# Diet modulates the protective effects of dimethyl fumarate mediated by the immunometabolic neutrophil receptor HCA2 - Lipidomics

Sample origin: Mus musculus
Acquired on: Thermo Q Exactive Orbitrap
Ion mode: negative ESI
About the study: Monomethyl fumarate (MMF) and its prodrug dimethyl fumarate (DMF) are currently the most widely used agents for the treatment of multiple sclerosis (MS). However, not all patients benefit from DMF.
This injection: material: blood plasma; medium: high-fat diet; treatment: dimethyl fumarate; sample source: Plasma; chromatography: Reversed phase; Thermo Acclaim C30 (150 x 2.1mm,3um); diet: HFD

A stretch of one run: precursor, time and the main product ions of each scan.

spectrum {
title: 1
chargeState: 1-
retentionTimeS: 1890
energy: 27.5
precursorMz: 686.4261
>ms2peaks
72.096  392;
91.972  948;
91.978  954;
264.218  480;
527.323  473;
553.450  968;
555.245  594;
586.306  542;
597.440  1000
}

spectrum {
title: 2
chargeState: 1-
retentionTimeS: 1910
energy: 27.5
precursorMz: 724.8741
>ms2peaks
50.907  288;
90.040  391;
91.973  986;
91.979  781;
112.987  1000;
212.827  471;
248.961  702;
268.780  416;
311.983  413;
475.854  440
}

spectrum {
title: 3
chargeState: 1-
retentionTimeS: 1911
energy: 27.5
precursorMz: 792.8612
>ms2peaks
90.071  278;
91.975  1000;
112.987  464;
218.218  303;
248.783  309;
248.961  770;
538.607  327;
659.371  313
}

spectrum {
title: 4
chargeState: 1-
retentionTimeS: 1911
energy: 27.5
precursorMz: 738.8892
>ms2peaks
53.908  224;
55.915  227;
91.974  1000;
91.979  439;
180.975  300;
216.972  356;
391.972  317
}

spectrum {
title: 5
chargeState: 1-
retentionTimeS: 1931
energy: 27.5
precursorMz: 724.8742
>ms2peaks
91.975  950;
112.987  770;
151.898  324;
248.961  1000;
308.989  328;
352.420  337;
364.818  317;
408.933  357;
428.209  333;
442.262  361;
495.129  409
}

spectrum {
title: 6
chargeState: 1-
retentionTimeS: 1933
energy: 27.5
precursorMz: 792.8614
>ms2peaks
91.977  569;
107.848  316;
112.987  579;
190.995  319;
192.797  322;
208.248  302;
248.961  1000;
315.805  306;
364.357  351;
378.830  438;
464.396  374;
721.112  376;
749.416  449
}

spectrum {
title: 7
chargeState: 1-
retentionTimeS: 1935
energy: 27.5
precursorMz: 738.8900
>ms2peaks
57.028  426;
91.972  951;
91.978  1000;
185.106  466;
193.191  404;
323.939  468;
365.948  538;
417.077  472;
426.750  562;
490.436  522
}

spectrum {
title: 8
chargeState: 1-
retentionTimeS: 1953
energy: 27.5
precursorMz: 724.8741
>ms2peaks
65.912  230;
91.974  1000;
112.987  319;
248.960  419
}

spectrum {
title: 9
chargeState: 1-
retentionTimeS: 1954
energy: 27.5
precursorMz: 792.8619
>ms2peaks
64.024  275;
91.974  1000;
91.979  458;
99.048  256;
108.088  280;
112.987  804;
121.026  286;
160.202  265;
184.815  276;
248.960  377;
316.947  413;
340.139  313;
600.520  330
}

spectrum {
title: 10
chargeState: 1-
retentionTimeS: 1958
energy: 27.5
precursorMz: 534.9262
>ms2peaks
56.016  321;
91.976  1000;
266.861  370;
488.064  359
}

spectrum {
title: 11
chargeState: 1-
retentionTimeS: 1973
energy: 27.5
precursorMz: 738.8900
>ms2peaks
60.926  327;
91.973  1000;
212.230  391;
565.878  432
}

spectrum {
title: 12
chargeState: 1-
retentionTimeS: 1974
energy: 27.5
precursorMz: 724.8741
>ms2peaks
91.971  663;
91.978  1000;
97.922  322;
112.987  865;
132.174  319;
248.959  437;
655.077  408
}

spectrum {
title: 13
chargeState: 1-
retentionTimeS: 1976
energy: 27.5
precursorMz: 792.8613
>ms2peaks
60.003  353;
91.975  1000;
106.042  288;
112.987  810;
248.960  698;
369.751  324;
568.769  357
}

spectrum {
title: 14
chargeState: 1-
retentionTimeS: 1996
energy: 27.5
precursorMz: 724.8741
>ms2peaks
91.973  610;
91.978  703;
112.987  1000;
248.961  542;
366.390  360;
525.853  372
}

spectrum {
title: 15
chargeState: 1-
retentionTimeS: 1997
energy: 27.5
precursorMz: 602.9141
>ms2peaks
53.068  269;
91.972  580;
91.978  1000;
112.988  657;
155.183  357;
182.181  339;
196.148  339;
399.942  490;
402.111  373
}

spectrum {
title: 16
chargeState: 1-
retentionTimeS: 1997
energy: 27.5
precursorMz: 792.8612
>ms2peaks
91.974  1000;
112.987  942;
180.973  473;
248.960  804;
475.233  316;
644.377  311
}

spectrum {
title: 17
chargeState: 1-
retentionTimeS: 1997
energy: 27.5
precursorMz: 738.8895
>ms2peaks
53.763  208;
58.970  173;
59.312  167;
61.381  186;
64.157  209;
64.468  166;
65.842  181;
83.706  232;
91.975  1000;
180.975  241;
211.337  208;
273.589  250
}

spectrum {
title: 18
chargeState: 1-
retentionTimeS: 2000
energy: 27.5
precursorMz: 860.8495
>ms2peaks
66.066  204;
72.947  196;
91.976  1000;
112.987  604;
117.038  218;
141.994  216;
180.975  217;
248.960  489;
275.150  250;
353.029  207;
701.611  275
}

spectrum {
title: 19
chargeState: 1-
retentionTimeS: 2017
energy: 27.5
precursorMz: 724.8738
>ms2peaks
90.999  280;
91.977  1000;
112.987  898;
248.961  733;
408.324  357
}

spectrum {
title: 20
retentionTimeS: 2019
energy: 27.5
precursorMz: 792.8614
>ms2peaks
91.973  775;
91.978  881;
100.126  378;
112.987  1000;
155.156  451;
248.963  534;
316.946  691;
339.123  427;
352.974  437;
363.797  473;
404.754  439;
441.346  439
}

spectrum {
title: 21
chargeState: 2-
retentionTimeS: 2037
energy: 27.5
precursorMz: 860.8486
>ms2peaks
149.411  151;
172.168  146;
180.974  225;
211.961  167;
226.824  159;
248.960  1000;
263.061  168;
316.949  546;
384.938  214;
1080.506  252;
1156.402  297;
1498.489  282
}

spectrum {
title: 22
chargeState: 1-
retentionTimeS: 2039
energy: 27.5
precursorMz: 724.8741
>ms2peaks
64.086  374;
91.972  629;
91.977  838;
112.987  1000;
176.028  472;
189.966  458;
192.775  443
}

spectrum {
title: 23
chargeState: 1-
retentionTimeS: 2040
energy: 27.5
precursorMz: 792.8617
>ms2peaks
91.976  1000;
112.987  782;
248.961  836;
249.857  365;
472.799  425;
758.924  337
}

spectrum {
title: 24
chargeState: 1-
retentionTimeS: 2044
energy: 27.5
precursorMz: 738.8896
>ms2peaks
52.959  439;
91.973  1000;
112.987  904;
138.912  526;
248.961  597;
267.221  484;
281.932  566;
354.741  456;
482.728  543;
495.833  538
}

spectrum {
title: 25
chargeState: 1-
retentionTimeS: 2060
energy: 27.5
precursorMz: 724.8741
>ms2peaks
82.972  371;
91.974  1000;
112.988  906;
139.130  422;
248.959  495;
317.034  469;
400.377  479;
583.889  520;
639.362  462
}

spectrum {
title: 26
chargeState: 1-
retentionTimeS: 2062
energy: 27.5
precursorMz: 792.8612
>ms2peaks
58.052  328;
91.974  710;
91.978  385;
112.987  695;
165.102  389;
180.975  440;
213.934  467;
248.961  1000;
396.161  484;
448.758  485;
462.959  446;
505.566  489;
607.293  482;
769.523  439
}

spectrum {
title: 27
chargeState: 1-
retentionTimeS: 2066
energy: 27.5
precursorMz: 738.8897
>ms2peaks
91.973  1000;
91.979  923;
201.818  409;
364.082  593
}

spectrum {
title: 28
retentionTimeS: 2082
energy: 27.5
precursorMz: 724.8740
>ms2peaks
73.017  256;
90.887  300;
91.972  350;
91.977  1000;
112.987  439;
219.881  363;
248.960  512;
286.359  309
}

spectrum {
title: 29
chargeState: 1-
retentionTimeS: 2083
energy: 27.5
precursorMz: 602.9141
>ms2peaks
53.952  218;
81.036  271;
83.026  239;
91.975  1000;
112.987  386;
149.968  256;
529.084  366;
570.346  284
}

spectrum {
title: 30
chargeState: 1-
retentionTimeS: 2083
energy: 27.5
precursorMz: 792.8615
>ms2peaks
91.974  1000;
91.980  433;
112.987  535;
232.194  300;
248.962  504;
271.808  281;
649.622  261;
771.096  317
}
